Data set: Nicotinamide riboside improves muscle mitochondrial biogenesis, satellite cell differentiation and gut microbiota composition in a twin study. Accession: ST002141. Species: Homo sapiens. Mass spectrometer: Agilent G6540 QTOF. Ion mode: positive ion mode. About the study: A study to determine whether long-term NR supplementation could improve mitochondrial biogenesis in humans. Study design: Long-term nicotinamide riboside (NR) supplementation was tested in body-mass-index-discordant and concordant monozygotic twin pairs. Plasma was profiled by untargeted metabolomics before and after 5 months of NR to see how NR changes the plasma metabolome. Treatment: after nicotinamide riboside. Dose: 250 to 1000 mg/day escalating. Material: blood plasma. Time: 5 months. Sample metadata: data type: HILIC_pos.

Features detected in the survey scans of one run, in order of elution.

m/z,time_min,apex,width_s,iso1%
302.198,2.60,1.4e3,4,-
359.123,2.60,8.6e2,6,38
337.328,2.60,4.1e2,6,-
325.200,2.61,4.8e2,12,-
227.174,2.62,1.3e3,15,-
105.042,2.62,4.6e2,20,-
659.513,2.62,4.3e2,21,-
615.491,2.62,4.2e2,7,-
155.118,2.62,4.1e2,8,-
243.135,2.63,8.5e2,10,-
351.330,2.63,7.2e2,15,-
312.157,2.63,5.8e2,15,-
158.117,2.63,4.8e2,5,-
760.581,2.64,4.9e2,24,51
59.060,2.64,4.6e2,21,-
309.300,2.64,4.1e2,2,-
231.083,2.65,1.4e3,5,-
226.127,2.65,1.0e3,2,-
171.149,2.65,6.6e2,16,-
337.143,2.65,6.2e2,15,-
125.089,2.65,5.3e2,7,-
688.518,2.65,4.7e2,52,-
226.159,2.66,1.2e3,15,-
174.997,2.66,6.1e2,10,-
162.127,2.66,4.7e2,15,-
356.077,2.66,3.7e2,7,-
209.102,2.67,1.8e3,4,-
312.326,2.67,1.1e3,24,-
381.340,2.67,6.5e2,37,-
266.174,2.67,4.5e2,10,-
148.112,2.67,3.7e2,12,-
300.204,2.69,5.6e2,13,-
299.139,2.70,1.4e3,6,28
615.484,2.70,7.6e2,18,-
454.372,2.70,5.9e2,5,-
229.197,2.70,5.2e2,15,-
322.284,2.71,7.4e2,22,-
208.170,2.71,5.5e2,5,-
250.176,2.71,4.7e2,5,-
203.065,2.72,8.7e2,6,-
660.373,2.72,6.1e2,7,-
347.317,2.72,5.3e2,15,-
346.133,2.72,4.5e2,13,-
174.125,2.72,3.8e2,10,-
105.954,2.73,2.0e3,54,-
226.156,2.73,7.9e2,6,-
682.355,2.73,6.7e2,4,-
226.180,2.73,6.5e2,3,-
239.151,2.73,5.7e2,9,-
528.439,2.73,4.7e2,10,-
440.380,2.73,3.9e2,12,-
199.128,2.74,7.9e2,26,-
242.222,2.74,7.1e2,15,-
272.233,2.74,6.1e2,4,-
227.175,2.75,1.3e3,6,-
260.872,2.75,5.6e2,3,-
156.113,2.75,5.1e2,16,-
192.101,2.76,5.0e2,5,-
210.160,2.76,4.4e2,16,-
484.389,2.76,4.0e2,9,-
547.400,2.76,3.7e2,5,-
425.368,2.77,8.3e2,59,-
213.197,2.77,4.2e2,10,-
256.263,2.77,4.0e2,9,-
226.159,2.78,1.2e3,34,-
453.398,2.78,9.0e2,22,-
145.076,2.78,7.1e2,4,-
224.129,2.78,5.5e2,8,-
672.523,2.78,4.3e2,29,-
334.140,2.78,3.7e2,7,-
144.102,2.79,5.1e2,5,-
198.158,2.79,3.8e2,9,-
318.191,2.80,1.2e3,5,-
181.133,2.80,6.4e2,4,-
237.232,2.80,5.1e2,40,-
651.535,2.80,5.0e2,6,-
274.015,2.80,4.9e2,11,-
119.089,2.80,4.3e2,18,-
408.330,2.80,4.0e2,7,-
340.349,2.80,3.9e2,14,-
652.535,2.80,3.7e2,3,-
364.309,2.81,5.8e2,10,-
372.274,2.81,4.7e2,15,-
933.544,2.81,3.8e2,9,-
158.118,2.82,1.1e3,6,-
907.532,2.82,6.4e2,2,-
309.296,2.82,5.7e2,11,-
330.098,2.82,5.4e2,20,-
266.171,2.82,4.3e2,5,-
288.230,2.82,3.8e2,7,-
909.545,2.83,1.5e3,5,58
167.073,2.83,7.2e2,4,-
239.153,2.83,6.2e2,7,-
702.536,2.83,6.0e2,49,-
139.050,2.83,5.1e2,27,-
629.504,2.83,4.6e2,5,-
428.384,2.84,7.6e2,27,-
675.675,2.84,5.0e2,17,-
141.102,2.84,3.9e2,9,-
931.525,2.84,3.8e2,5,-
